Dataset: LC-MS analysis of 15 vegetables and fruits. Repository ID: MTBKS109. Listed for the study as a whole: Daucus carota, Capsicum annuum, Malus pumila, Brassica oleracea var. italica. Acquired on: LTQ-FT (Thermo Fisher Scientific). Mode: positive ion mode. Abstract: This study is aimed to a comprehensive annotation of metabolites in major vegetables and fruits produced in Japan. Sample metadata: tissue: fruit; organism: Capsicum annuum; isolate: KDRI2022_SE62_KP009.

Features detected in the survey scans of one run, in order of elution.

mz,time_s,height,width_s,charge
428.250,1868,9.4e4,28,-
566.328,1868,5.9e4,22,-
361.208,1868,3.9e4,23,-
330.201,1868,3.6e4,28,-
346.095,1868,2.4e4,33,-
332.181,1868,1.6e4,28,-
455.213,1874,8.8e4,33,-
304.186,1874,6.9e4,22,-
308.152,1874,5.3e4,22,-
334.160,1874,3.7e4,58,-
320.181,1874,3.7e4,22,-
290.170,1874,2.2e4,33,-
382.160,1874,1.8e4,26,-
231.170,1879,8.8e4,21,-
375.187,1879,5.2e4,27,-
350.679,1879,4.7e4,21,-
229.154,1879,4.3e4,32,-
324.147,1879,1.7e4,37,-
415.219,1879,1.2e4,37,-
247.129,1884,1.1e5,26,-
615.794,1884,5.1e4,32,-
471.682,1884,2.2e4,21,-
235.144,1889,1.0e5,26,1
486.255,1889,5.0e4,26,-
508.314,1889,4.4e4,20,-
615.252,1889,2.3e4,26,-
404.173,1889,1.7e4,26,-
306.145,1894,5.1e4,26,-
723.366,1894,5.0e4,26,-
332.133,1894,1.6e4,31,-
637.790,1900,6.2e4,16,-
522.220,1900,5.8e4,26,-
362.155,1900,1.4e4,21,-
409.171,1905,2.8e4,26,-
331.197,1905,2.7e4,27,-
290.171,1905,2.6e4,27,-
322.131,1905,2.2e4,44,-
804.424,1905,1.8e4,22,-
287.222,1905,1.2e4,229,-
510.194,1910,1.4e5,33,1
332.217,1910,4.9e4,22,-
343.699,1910,4.6e4,22,-
466.201,1910,3.3e4,27,-
389.203,1910,2.5e4,33,-
391.206,1910,1.1e4,49,-
452.194,1916,8.4e4,22,-
361.207,1916,7.8e4,22,-
608.248,1916,7.7e4,33,1
459.128,1916,4.3e4,22,-
308.152,1916,3.2e4,22,-
532.151,1916,2.4e4,22,-
230.068,1916,2.2e4,22,-
352.149,1916,2.0e4,39,-
396.175,1916,1.3e4,34,-
195.087,1916,1.2e4,472,-
348.176,1922,5.4e4,45,-
680.361,1922,5.2e4,29,1
702.369,1922,4.0e4,34,-
393.223,1922,3.2e4,23,-
281.099,1922,3.1e4,34,-
562.953,1922,1.8e4,135,-
326.207,1922,1.5e4,33,-
436.338,1922,1.3e4,52,-
313.121,1927,6.0e4,22,-
376.173,1927,4.8e4,22,-
261.144,1927,3.6e4,22,-
653.088,1927,2.9e4,22,-
472.276,1927,2.3e4,22,-
320.124,1927,1.7e4,23,-
841.392,1933,1.4e5,23,1
302.207,1933,9.7e4,23,-
359.228,1933,5.1e4,17,-
421.200,1933,2.6e4,23,-
229.154,1939,9.9e4,35,-
318.165,1939,9.5e4,40,1
332.181,1939,5.1e4,35,-
514.288,1939,2.8e4,23,-
444.244,1944,1.5e5,23,-
345.144,1944,6.4e4,35,-
466.174,1944,4.3e4,34,1
374.229,1944,4.2e4,23,-
442.266,1944,3.4e4,23,-
392.185,1944,2.7e4,23,-
512.271,1950,1.0e5,23,-
253.118,1950,7.2e4,23,-
480.220,1950,3.9e4,34,-
314.207,1950,3.3e4,23,-
474.172,1950,3.3e4,28,-
278.033,1950,2.8e4,44,-
452.193,1950,1.7e4,39,-
959.672,1950,1.6e4,57,-
324.156,1950,1.4e4,40,-
465.281,1956,1.2e5,23,-
304.121,1956,8.2e4,33,-
546.131,1956,4.0e4,34,-
318.118,1956,3.0e4,29,-
422.183,1956,2.2e4,28,-
283.092,1956,1.9e4,34,-
381.177,1956,1.1e4,23,-
571.308,1962,1.1e5,22,-
